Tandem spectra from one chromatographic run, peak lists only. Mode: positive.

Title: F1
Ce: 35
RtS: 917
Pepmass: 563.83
mz: [274.12,341.12,414.18,415.21,433.26,474.50,518.97,526.88,528.06,555.47]
intensity: [56,50,50,100,45,36,24,24,22,28]

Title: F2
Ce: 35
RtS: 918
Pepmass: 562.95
mz: [340.07,341.21,431.20,446.32,472.24,473.23,490.25,527.23,544.24,545.38]
intensity: [26,100,22,31,37,22,38,26,91,43]

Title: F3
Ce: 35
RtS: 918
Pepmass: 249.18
mz: [114.69,118.12,119.90,132.01,172.85,190.94,203.05,208.05,231.12,232.33]
intensity: [31,9,13,56,57,34,11,27,100,14]

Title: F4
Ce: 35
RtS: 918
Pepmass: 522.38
mz: [391.16,392.31,404.12,404.91,405.93,407.24,463.74,464.46,465.20,485.83]
intensity: [100,26,31,47,22,42,33,42,60,46]

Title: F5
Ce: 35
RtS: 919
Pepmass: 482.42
mz: [244.31,291.18,353.01,365.11,366.07,425.14,445.77,446.41,464.02,465.27]
intensity: [60,66,100,43,50,48,25,33,30,46]

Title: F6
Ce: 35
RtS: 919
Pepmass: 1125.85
mz: [883.30,996.74,1009.99,1011.65,1087.44]
intensity: [23,22,64,93,100]

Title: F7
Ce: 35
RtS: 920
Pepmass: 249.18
mz: [114.68,118.09,132.09,134.05,172.95,187.22,191.10,203.12,208.09,231.03]
intensity: [10,26,13,17,100,9,42,19,47,57]

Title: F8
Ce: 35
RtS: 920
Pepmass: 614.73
mz: [464.47,467.39,482.96,496.12,497.54,498.99,555.15,556.23,579.19,596.45]
intensity: [35,29,50,100,53,46,56,28,28,35]

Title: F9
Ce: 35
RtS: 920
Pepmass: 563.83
mz: [340.16,433.30,434.10,445.05,473.48,504.31,505.09,527.02,527.97,545.26]
intensity: [85,59,94,64,70,68,99,81,100,89]

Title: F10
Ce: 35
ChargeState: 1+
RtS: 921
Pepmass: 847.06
mz: [585.28,641.26,672.11,696.19,698.25,715.95,735.08,741.38,780.93,810.91]
intensity: [33,41,35,68,36,64,29,24,58,100]

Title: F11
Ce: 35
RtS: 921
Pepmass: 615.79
mz: [464.09,465.16,466.47,497.25,498.08,546.93,556.18,558.21,597.33,598.40]
intensity: [48,74,50,85,84,52,48,49,100,81]

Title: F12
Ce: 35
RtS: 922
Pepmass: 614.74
mz: [383.14,483.37,496.10,497.25,498.23,499.22,524.39,555.38,556.11,595.96]
intensity: [31,32,100,79,43,82,43,46,70,42]

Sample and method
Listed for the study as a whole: food metagenome, blank sample
Instrument: LTQ-FT (Thermo Fisher Scientific)
This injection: organism: food metagenome; food: Cheese (Parmesan)
Data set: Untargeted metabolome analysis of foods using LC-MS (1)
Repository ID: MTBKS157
